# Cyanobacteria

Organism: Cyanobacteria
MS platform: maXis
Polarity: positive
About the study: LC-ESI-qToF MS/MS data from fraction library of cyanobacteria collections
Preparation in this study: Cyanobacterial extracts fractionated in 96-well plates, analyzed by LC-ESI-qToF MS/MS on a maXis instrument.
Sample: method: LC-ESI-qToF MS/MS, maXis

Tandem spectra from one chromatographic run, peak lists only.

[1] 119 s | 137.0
90.5 (81)
91.0 (85)
98.0 (488)
100.5 (88)
103.4 (78)
107.0 (463)
107.5 (177)
108.5 (274)
110.5 (81)
115.0 (93)
116.0 (1000)
117.0 (85)
117.5 (164)
118.4 (104)
118.5 (86)
120.0 (90)
124.5 (86)
125.0 (88)
126.0 (88)
126.5 (91)
126.5 (95)
135.0 (149)

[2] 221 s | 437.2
123.9 (69)
140.1 (61)
184.0 (62)
193.1 (66)
213.1 (61)
221.1 (69)
231.6 (57)
324.2 (60)
326.5 (60)
343.1 (69)
347.7 (62)
362.7 (57)
369.2 (72)
378.9 (65)
378.9 (66)
401.2 (72)
406.1 (62)
435.2 (64)
435.3 (96)
437.2 (1000)
437.2 (98)
437.3 (60)

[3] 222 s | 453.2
107.0 (97)
176.0 (47)
214.0 (53)
221.1 (56)
231.9 (47)
263.9 (55)
290.9 (48)
292.9 (67)
307.4 (68)
311.5 (70)
317.9 (51)
331.1 (48)
348.6 (48)
353.0 (60)
357.2 (55)
361.2 (48)
367.2 (49)
419.2 (52)
438.2 (49)
451.3 (69)
453.2 (1000)
453.2 (55)

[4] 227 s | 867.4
179.0 (50)
294.1 (58)
319.8 (50)
360.0 (43)
420.2 (48)
437.2 (106)
439.2 (57)
442.1 (44)
449.3 (42)
453.2 (1000)
454.2 (424)
455.2 (315)
456.2 (54)
459.9 (44)
493.9 (47)
527.1 (42)
560.1 (43)
645.7 (47)
672.2 (48)
784.8 (62)
811.9 (43)
867.5 (48)

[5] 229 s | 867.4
128.8 (40)
136.1 (44)
161.7 (57)
188.5 (48)
275.4 (43)
299.8 (57)
315.0 (39)
375.3 (50)
386.6 (41)
423.3 (52)
437.2 (47)
438.2 (39)
453.2 (1000)
454.2 (306)
455.2 (186)
456.2 (44)
457.2 (51)
466.2 (44)
507.2 (48)
562.8 (49)
692.8 (47)
783.8 (47)

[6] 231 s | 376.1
123.0 (52)
173.1 (50)
185.7 (63)
197.0 (71)
215.3 (60)
220.9 (52)
228.2 (54)
270.1 (200)
271.1 (80)
277.1 (54)
290.1 (53)
293.2 (65)
297.0 (52)
301.1 (51)
308.2 (53)
321.1 (54)
321.4 (73)
334.4 (61)
359.2 (56)
373.1 (90)
376.1 (1000)
376.2 (53)

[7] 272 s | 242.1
46.7 (280)
46.7 (318)
52.4 (274)
73.4 (274)
108.1 (261)
145.1 (293)
163.0 (1000)
163.1 (357)
164.0 (255)
165.0 (611)
165.1 (338)
171.1 (312)
181.0 (280)
187.1 (408)
189.2 (280)
194.9 (280)
207.2 (268)
210.6 (331)
219.6 (293)
223.1 (255)
242.1 (471)
242.2 (274)

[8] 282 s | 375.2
95.1 (56)
105.3 (58)
151.1 (60)
164.8 (60)
179.0 (61)
193.1 (65)
245.1 (73)
249.4 (55)
251.1 (60)
252.5 (56)
274.2 (54)
276.1 (73)
281.4 (63)
294.1 (54)
295.3 (54)
305.2 (54)
327.0 (65)
332.9 (59)
372.9 (54)
372.9 (59)
373.2 (90)
375.2 (1000)

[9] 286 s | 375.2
163.0 (48)
164.9 (56)
194.8 (53)
202.7 (53)
213.1 (64)
245.8 (49)
247.9 (53)
251.5 (48)
255.2 (52)
279.1 (62)
288.9 (106)
289.2 (52)
290.2 (121)
299.9 (46)
305.9 (46)
315.0 (57)
319.4 (66)
339.1 (52)
369.4 (69)
373.2 (53)
373.2 (66)
375.2 (1000)

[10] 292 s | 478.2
214.1 (5)
234.0 (5)
348.8 (6)
369.1 (5)
371.1 (5)
392.9 (5)
398.5 (7)
401.8 (5)
424.1 (6)
424.2 (5)
428.2 (5)
436.1 (5)
447.1 (6)
454.2 (5)
476.1 (6)
478.1 (7)
478.2 (1000)
478.4 (6)

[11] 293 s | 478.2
245.0 (7)
265.0 (6)
279.1 (7)
282.2 (6)
299.8 (9)
342.9 (7)
361.9 (7)
389.2 (6)
393.8 (6)
398.0 (6)
400.1 (6)
406.0 (8)
406.2 (8)
410.2 (12)
411.7 (7)
414.8 (8)
414.9 (8)
434.2 (7)
438.8 (6)
454.1 (8)
478.2 (1000)
478.4 (6)

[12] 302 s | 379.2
185.8 (44)
190.5 (43)
193.1 (48)
209.1 (42)
219.1 (41)
221.9 (43)
249.1 (57)
259.1 (44)
267.0 (42)
279.2 (76)
301.2 (44)
304.5 (41)
307.1 (108)
308.1 (43)
322.1 (53)
327.0 (45)
350.4 (41)
357.4 (42)
364.9 (53)
376.2 (45)
377.2 (49)
379.2 (1000)

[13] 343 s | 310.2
57.7 (54)
87.7 (48)
116.0 (56)
142.6 (48)
149.0 (44)
151.1 (44)
175.1 (48)
194.0 (44)
199.1 (56)
211.9 (51)
232.9 (44)
234.2 (65)
246.2 (51)
246.2 (68)
247.2 (44)
265.6 (59)
267.6 (49)
288.9 (46)
293.2 (316)
294.2 (54)
310.1 (55)
310.2 (1000)

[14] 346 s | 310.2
105.1 (10)
115.9 (10)
131.1 (10)
160.9 (8)
163.1 (8)
175.1 (11)
176.1 (10)
181.0 (8)
183.1 (8)
236.2 (9)
245.2 (18)
246.2 (15)
249.1 (20)
250.1 (18)
263.1 (8)
285.3 (9)
293.2 (109)
294.2 (39)
295.1 (9)
295.2 (13)
310.2 (1000)
310.4 (8)

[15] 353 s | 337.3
50.2 (46)
72.2 (41)
87.5 (43)
133.1 (43)
174.7 (40)
195.6 (49)
207.1 (44)
232.9 (48)
252.1 (42)
253.1 (51)
261.1 (49)
292.9 (40)
293.2 (43)
301.2 (54)
307.1 (43)
315.9 (50)
335.2 (76)
335.2 (61)
337.1 (42)
337.2 (71)
337.3 (1000)
337.3 (73)

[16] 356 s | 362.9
159.0 (90)
185.1 (105)
202.1 (92)
225.1 (84)
238.9 (86)
247.1 (96)
249.2 (118)
250.1 (84)
269.0 (99)
301.1 (88)
321.6 (99)
329.9 (82)
330.6 (101)
342.2 (82)
360.2 (101)
361.2 (1000)
362.9 (124)
363.1 (94)
363.2 (152)
363.2 (187)
363.2 (204)
363.2 (146)

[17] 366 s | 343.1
100.0 (47)
100.1 (39)
105.1 (55)
131.1 (46)
137.1 (49)
156.1 (67)
204.9 (38)
205.1 (49)
240.2 (43)
253.1 (50)
267.5 (46)
284.9 (42)
292.2 (52)
301.1 (206)
302.1 (67)
310.2 (47)
325.2 (40)
332.2 (55)
340.1 (51)
341.1 (68)
342.9 (41)
343.1 (1000)

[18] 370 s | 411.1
69.5 (66)
107.0 (56)
251.6 (51)
297.2 (58)
301.1 (833)
302.1 (148)
302.2 (55)
310.2 (51)
345.2 (51)
352.1 (52)
356.4 (52)
359.2 (66)
363.1 (89)
371.2 (74)
390.9 (54)
391.7 (53)
408.2 (59)
408.3 (74)
409.3 (59)
409.3 (77)
409.4 (113)
411.1 (1000)

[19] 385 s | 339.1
157.1 (73)
158.0 (67)
161.3 (77)
167.5 (67)
168.1 (61)
177.1 (71)
205.2 (81)
207.1 (73)
224.0 (104)
239.2 (83)
251.1 (70)
273.2 (59)
275.1 (84)
282.2 (70)
283.1 (62)
285.1 (93)
295.0 (61)
297.2 (67)
301.1 (143)
337.3 (216)
339.1 (1000)
339.2 (74)

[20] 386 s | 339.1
72.4 (47)
133.1 (59)
147.1 (55)
153.0 (57)
160.1 (50)
203.5 (67)
217.1 (48)
230.9 (55)
237.1 (46)
241.2 (49)
276.7 (65)
294.2 (53)
297.6 (57)
321.3 (45)
337.1 (69)
337.1 (82)
337.2 (53)
337.2 (76)
337.3 (132)
339.1 (1000)
339.2 (49)
339.3 (54)

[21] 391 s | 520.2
141.1 (52)
155.1 (50)
205.1 (53)
226.9 (51)
251.0 (75)
276.1 (52)
303.1 (74)
384.9 (53)
392.2 (48)
410.0 (65)
412.8 (65)
417.1 (57)
428.2 (48)
433.3 (52)
443.2 (65)
461.3 (55)
517.3 (51)
517.4 (99)
518.3 (52)
518.4 (60)
520.2 (1000)
520.4 (56)

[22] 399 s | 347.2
99.7 (81)
174.2 (113)
198.1 (81)
208.9 (81)
229.1 (87)
234.0 (79)
245.1 (99)
260.6 (87)
267.9 (81)
268.1 (74)
270.3 (257)
277.8 (86)
284.6 (71)
285.2 (92)
303.2 (82)
309.2 (81)
315.2 (91)
330.9 (71)
331.2 (69)
345.1 (71)
347.2 (82)
347.2 (1000)

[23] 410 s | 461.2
163.1 (42)
176.0 (38)
224.1 (54)
235.1 (38)
256.1 (38)
261.1 (37)
309.2 (40)
322.3 (40)
347.2 (43)
354.1 (58)
356.1 (1000)
357.1 (320)
358.1 (114)
358.2 (44)
359.1 (50)
366.1 (43)
402.3 (42)
422.9 (38)
431.3 (48)
435.2 (47)
440.2 (44)
461.2 (137)

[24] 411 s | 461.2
356.1 (1000)
357.1 (277)
358.1 (108)
359.1 (32)
461.2 (122)

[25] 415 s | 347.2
107.1 (77)
111.1 (63)
157.1 (56)
177.1 (55)
185.1 (57)
191.0 (63)
222.1 (70)
229.6 (57)
232.9 (70)
260.9 (58)
280.4 (76)
282.9 (81)
283.0 (62)
290.2 (72)
299.0 (57)
309.2 (151)
322.2 (66)
328.7 (55)
332.2 (55)
345.1 (61)
345.2 (73)
347.2 (1000)

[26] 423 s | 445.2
97.1 (78)
147.1 (92)
174.0 (99)
219.9 (81)
227.0 (81)
245.1 (96)
247.1 (76)
262.2 (78)
310.9 (85)
320.2 (76)
327.2 (79)
328.1 (97)
329.0 (79)
340.1 (1000)
341.2 (368)
343.2 (119)
382.9 (78)
404.6 (79)
410.7 (114)
443.2 (87)
443.3 (108)
445.4 (92)

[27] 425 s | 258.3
97.1 (129)
114.0 (61)
119.1 (66)
151.5 (65)
161.1 (70)
163.1 (58)
169.1 (58)
175.1 (70)
179.1 (69)
189.2 (73)
197.0 (63)
200.1 (58)
202.6 (61)
204.6 (81)
205.6 (66)
213.1 (58)
214.6 (74)
217.2 (66)
235.1 (57)
236.0 (70)
258.2 (62)
258.3 (1000)

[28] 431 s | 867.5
227.0 (30)
340.1 (1000)
341.1 (307)
342.2 (73)
445.2 (593)
446.2 (153)
461.2 (42)

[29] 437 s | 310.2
151.1 (92)
224.9 (63)
228.1 (1000)
229.1 (136)
230.1 (75)
241.1 (57)
242.9 (84)
245.2 (81)
246.1 (40)
257.2 (75)
281.6 (97)
293.3 (95)
295.2 (59)
296.2 (84)
298.9 (68)
308.3 (75)
310.2 (59)

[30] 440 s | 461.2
251.1 (33)
356.1 (1000)
357.1 (303)
358.1 (78)
461.2 (120)

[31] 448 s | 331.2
91.0 (30)
109.5 (31)
129.5 (27)
143.1 (35)
169.0 (26)
185.2 (26)
192.9 (30)
225.0 (32)
237.9 (24)
245.9 (24)
258.0 (26)
259.1 (27)
266.9 (24)
269.1 (25)
275.1 (24)
293.2 (29)
302.1 (31)
321.3 (25)
326.0 (29)
329.2 (27)
329.2 (31)
331.2 (1000)

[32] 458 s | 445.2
340.1 (122)
341.2 (31)
365.2 (45)
427.2 (1000)
428.2 (448)
429.2 (126)
443.2 (45)
443.3 (70)
445.2 (307)
445.3 (39)

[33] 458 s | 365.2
103.0 (52)
159.0 (56)
210.1 (44)
210.6 (51)
226.9 (83)
232.1 (54)
238.0 (46)
250.9 (48)
251.0 (51)
286.3 (55)
294.2 (52)
312.9 (52)
325.2 (320)
325.3 (83)
326.2 (144)
327.3 (47)
329.6 (46)
336.2 (48)
343.2 (142)
363.2 (52)
363.2 (45)
365.2 (1000)

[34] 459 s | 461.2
356.1 (65)
357.1 (41)
443.2 (1000)
444.2 (528)
445.2 (101)
459.2 (77)
461.2 (707)

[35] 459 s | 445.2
105.1 (42)
135.0 (31)
159.0 (39)
204.0 (38)
216.1 (51)
216.2 (44)
227.0 (39)
240.0 (31)
261.7 (36)
261.9 (34)
275.5 (37)
340.1 (103)
342.1 (34)
366.2 (72)
383.2 (32)
401.5 (33)
427.2 (1000)
428.2 (282)
429.2 (78)
445.2 (260)
445.3 (38)

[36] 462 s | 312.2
63.2 (55)
76.4 (54)
86.6 (55)
118.8 (58)
135.1 (52)
136.1 (56)
153.1 (63)
153.1 (52)
161.0 (53)
175.6 (53)
217.0 (56)
228.1 (1000)
229.1 (103)
240.1 (111)
267.1 (56)
269.6 (71)
272.6 (55)
310.2 (121)
310.2 (56)
312.1 (67)
312.2 (161)
312.3 (63)

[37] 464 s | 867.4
227.0 (52)
255.4 (33)
340.1 (59)
361.2 (33)
377.9 (36)
421.8 (36)
427.0 (39)
427.2 (991)
428.2 (323)
429.2 (76)
443.2 (48)
443.3 (39)
444.2 (95)
445.2 (1000)
446.2 (356)
446.4 (32)
447.2 (69)
462.2 (47)
499.9 (35)
522.2 (33)
528.8 (38)
867.6 (52)

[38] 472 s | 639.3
145.1 (79)
220.9 (90)
226.9 (77)
247.2 (92)
262.9 (85)
279.1 (85)
282.9 (81)
288.9 (89)
307.2 (1000)
308.2 (117)
334.3 (100)
353.3 (85)
355.2 (79)
357.1 (200)
389.2 (79)
462.2 (96)
631.4 (87)
635.5 (126)
636.3 (85)
637.4 (100)
637.4 (83)
639.3 (164)

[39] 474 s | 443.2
151.1 (69)
227.0 (76)
264.1 (66)
291.0 (71)
304.2 (94)
307.2 (67)
308.2 (99)
318.1 (66)
338.1 (133)
340.1 (76)
348.2 (76)
379.6 (106)
387.2 (76)
394.6 (72)
416.8 (69)
417.5 (81)
423.2 (93)
424.2 (71)
428.2 (72)
441.3 (69)
443.2 (1000)
443.3 (76)

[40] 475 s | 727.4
159.0 (44)
307.2 (1000)
308.2 (224)
443.2 (409)
444.2 (82)
445.2 (54)
446.2 (48)
461.2 (81)
462.2 (54)
516.9 (32)
727.4 (34)
727.5 (51)

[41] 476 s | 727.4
60.4 (48)
165.2 (53)
167.8 (50)
227.0 (68)
277.1 (44)
306.2 (45)
307.2 (1000)
307.3 (43)
308.2 (171)
340.1 (57)
373.1 (43)
403.2 (45)
428.8 (45)
429.8 (42)
442.4 (43)
443.2 (375)
444.2 (174)
445.2 (57)
455.3 (47)
462.2 (46)
462.8 (43)
482.5 (57)

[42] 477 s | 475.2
91.0 (58)
227.6 (53)
287.1 (50)
304.2 (52)
307.2 (75)
313.1 (59)
326.1 (63)
330.2 (56)
347.7 (64)
362.2 (64)
370.1 (50)
371.2 (52)
377.3 (51)
402.0 (57)
405.2 (49)
417.2 (52)
443.2 (141)
472.3 (56)
472.8 (49)
473.3 (52)
475.2 (1000)
475.3 (94)

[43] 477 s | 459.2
121.1 (79)
139.1 (79)
183.1 (79)
189.2 (69)
227.0 (71)
235.1 (71)
242.9 (66)
287.8 (101)
296.0 (72)
307.2 (76)
311.5 (66)
332.2 (69)
419.1 (76)
426.3 (72)
443.2 (116)
444.2 (103)
457.3 (77)
457.3 (184)
457.3 (167)
459.2 (87)
459.2 (1000)
459.4 (68)

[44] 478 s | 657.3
109.1 (79)
223.1 (78)
307.2 (81)
311.2 (76)
319.1 (74)
332.9 (76)
335.2 (71)
345.2 (111)
369.2 (132)
373.2 (89)
377.3 (84)
466.9 (69)
535.2 (73)
546.8 (91)
552.2 (73)
621.9 (74)
632.4 (74)
636.3 (73)
637.3 (79)
640.3 (81)
655.3 (117)
657.3 (1000)

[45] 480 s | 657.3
166.9 (24)
169.1 (27)
209.1 (26)
220.9 (29)
227.0 (38)
235.1 (24)
391.3 (27)
433.1 (24)
434.2 (29)
464.2 (24)
553.0 (25)
559.7 (26)
596.6 (28)
613.1 (27)
637.3 (58)
638.3 (53)
654.3 (56)
655.0 (24)
655.3 (89)
655.3 (58)
657.3 (1000)
657.3 (105)

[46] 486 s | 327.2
59.6 (18)
72.5 (13)
111.3 (14)
162.9 (14)
166.0 (16)
167.2 (14)
180.8 (13)
192.3 (15)
200.5 (13)
262.1 (15)
268.6 (17)
268.9 (14)
279.0 (15)
279.2 (14)
282.3 (15)
286.3 (30)
311.2 (17)
325.2 (14)
325.3 (14)
327.2 (15)
327.2 (1000)
327.4 (17)

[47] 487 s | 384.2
122.8 (107)
189.3 (114)
194.2 (105)
198.1 (98)
235.2 (127)
260.1 (112)
267.1 (127)
272.1 (322)
307.2 (315)
308.2 (107)
324.1 (114)
327.2 (107)
330.3 (145)
340.1 (107)
342.3 (112)
344.6 (114)
345.2 (103)
349.7 (107)
351.7 (107)
369.1 (118)
369.2 (109)
384.2 (1000)

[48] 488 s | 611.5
90.1 (81)
107.0 (71)
181.4 (76)
259.1 (81)
279.2 (79)
281.1 (74)
297.1 (74)
299.1 (73)
307.2 (1000)
308.2 (401)
309.2 (114)
312.2 (79)
312.9 (73)
323.1 (78)
327.0 (68)
327.1 (87)
327.2 (79)
453.2 (68)
537.2 (119)
545.0 (74)
587.3 (153)
588.3 (76)

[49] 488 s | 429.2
122.1 (54)
133.0 (34)
143.1 (32)
144.1 (34)
227.0 (82)
231.7 (37)
233.1 (42)
273.1 (34)
314.6 (37)
319.2 (37)
321.2 (41)
327.2 (51)
345.2 (54)
347.2 (102)
407.2 (50)
426.3 (33)
427.2 (34)
427.3 (69)
427.3 (34)
429.2 (1000)
429.3 (114)
429.3 (38)

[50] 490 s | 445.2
131.1 (46)
215.2 (46)
242.9 (48)
248.7 (45)
254.1 (48)
279.6 (56)
300.1 (50)
305.1 (53)
338.1 (61)
339.1 (175)
340.1 (75)
345.2 (93)
347.6 (52)
352.7 (45)
356.5 (48)
365.1 (46)
383.2 (48)
430.3 (51)
443.2 (198)
443.3 (53)
445.2 (1000)
445.3 (70)

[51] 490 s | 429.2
105.1 (61)
151.1 (60)
159.0 (54)
205.1 (71)
226.9 (107)
232.1 (67)
284.1 (49)
301.1 (112)
305.2 (61)
315.1 (64)
317.3 (71)
345.2 (88)
347.2 (61)
362.2 (79)
385.1 (78)
389.2 (50)
407.2 (73)
426.3 (50)
427.2 (131)
427.3 (102)
429.2 (1000)
429.3 (52)

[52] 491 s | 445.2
117.5 (83)
220.9 (92)
227.0 (78)
247.2 (81)
288.9 (99)
301.2 (90)
305.7 (85)
325.9 (97)
333.4 (78)
339.1 (345)
340.1 (211)
372.2 (79)
379.2 (81)
380.9 (99)
403.3 (128)
407.1 (87)
443.2 (332)
443.3 (88)
445.1 (78)
445.2 (1000)
445.3 (87)
445.3 (119)

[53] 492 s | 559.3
105.1 (74)
138.1 (63)
155.1 (78)
161.5 (69)
243.1 (130)
337.2 (63)
339.1 (1000)
340.1 (130)
345.2 (78)
350.1 (72)
413.2 (187)
414.2 (64)
424.2 (122)
424.9 (74)
425.2 (85)
428.2 (554)
429.2 (120)
430.2 (64)
444.2 (76)
520.1 (70)
559.3 (79)
559.4 (90)

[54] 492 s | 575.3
50.5 (104)
153.1 (89)
269.2 (80)
325.0 (78)
341.8 (87)
346.1 (87)
354.8 (117)
355.1 (1000)
356.1 (407)
357.1 (83)
357.7 (80)
428.2 (148)
444.2 (871)
444.3 (78)
445.2 (448)
446.2 (172)
471.3 (81)
495.6 (80)
499.0 (80)
530.0 (80)
568.4 (89)
573.2 (80)

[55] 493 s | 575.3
154.0 (45)
190.2 (32)
227.0 (48)
259.1 (95)
327.2 (33)
338.2 (32)
354.1 (33)
355.1 (1000)
356.1 (224)
357.1 (177)
391.1 (34)
428.2 (330)
429.2 (112)
440.2 (35)
444.2 (572)
445.2 (280)
446.2 (95)
529.4 (36)
573.3 (46)
575.3 (145)
575.4 (39)
575.4 (51)

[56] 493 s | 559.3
185.4 (63)
215.0 (59)
227.0 (230)
243.1 (95)
244.1 (101)
288.9 (122)
319.1 (86)
339.1 (1000)
340.1 (221)
349.1 (133)
351.2 (92)
355.2 (64)
412.2 (68)
413.2 (91)
428.2 (449)
429.2 (211)
437.2 (101)
454.2 (62)
549.9 (66)
557.3 (71)
559.3 (126)
559.4 (117)

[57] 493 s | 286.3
48.6 (64)
90.8 (66)
108.0 (81)
119.1 (67)
121.1 (66)
137.1 (53)
161.1 (78)
165.1 (60)
171.4 (63)
185.1 (55)
189.2 (116)
220.3 (74)
220.9 (61)
226.1 (66)
227.0 (63)
232.4 (83)
242.2 (53)
268.3 (68)
281.9 (83)
284.2 (66)
284.3 (59)
286.3 (1000)

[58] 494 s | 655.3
132.0 (43)
220.9 (41)
326.9 (45)
329.8 (48)
369.3 (47)
427.2 (46)
428.2 (44)
473.8 (43)
474.2 (41)
477.0 (40)
519.4 (41)
552.2 (78)
587.8 (46)
612.8 (46)
621.3 (92)
626.5 (42)
627.0 (41)
639.1 (53)
653.4 (44)
653.6 (43)
655.3 (1000)
655.4 (44)

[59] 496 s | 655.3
235.1 (50)
279.2 (45)
294.9 (51)
331.2 (63)
349.2 (44)
362.9 (50)
367.2 (45)
444.2 (57)
450.9 (50)
455.9 (49)
474.2 (51)
552.2 (55)
553.2 (50)
584.9 (47)
621.3 (46)
636.8 (46)
651.3 (48)
653.4 (69)
653.4 (46)
653.5 (64)
655.3 (1000)
655.5 (63)

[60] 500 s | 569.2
133.1 (74)
159.0 (85)
162.9 (72)
197.1 (78)
204.9 (89)
227.0 (89)
263.1 (146)
350.9 (123)
372.1 (100)
420.2 (66)
428.2 (123)
430.9 (76)
443.3 (66)
460.2 (64)
461.2 (157)
463.2 (85)
475.8 (95)
534.5 (68)
567.3 (85)
569.2 (1000)
569.3 (70)
569.4 (80)

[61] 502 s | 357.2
105.1 (50)
162.1 (43)
213.8 (38)
237.1 (43)
238.9 (43)
245.2 (37)
247.2 (39)
254.1 (53)
268.6 (37)
269.9 (45)
275.6 (45)
290.1 (52)
306.1 (42)
315.1 (38)
328.1 (104)
328.6 (51)
337.9 (40)
355.2 (40)
355.3 (39)
355.4 (39)
357.2 (66)
357.2 (1000)

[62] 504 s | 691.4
111.0 (95)
115.8 (110)
223.1 (71)
288.9 (69)
339.1 (81)
343.1 (91)
350.9 (103)
353.3 (74)
357.2 (1000)
358.2 (200)
375.2 (81)
403.3 (76)
423.7 (71)
430.9 (71)
473.2 (76)
486.9 (81)
601.3 (71)
620.8 (88)
621.4 (71)
621.8 (81)
691.4 (78)
691.5 (162)

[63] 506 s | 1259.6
157.0 (55)
226.9 (72)
356.6 (43)
566.9 (57)
601.3 (51)
623.1 (46)
623.3 (878)
623.5 (53)
624.0 (44)
624.3 (488)
625.3 (138)
626.3 (59)
639.3 (95)
640.3 (46)
641.3 (1000)
642.3 (359)
642.4 (73)
643.3 (113)
657.3 (74)
947.5 (51)
1035.2 (52)
1083.2 (45)
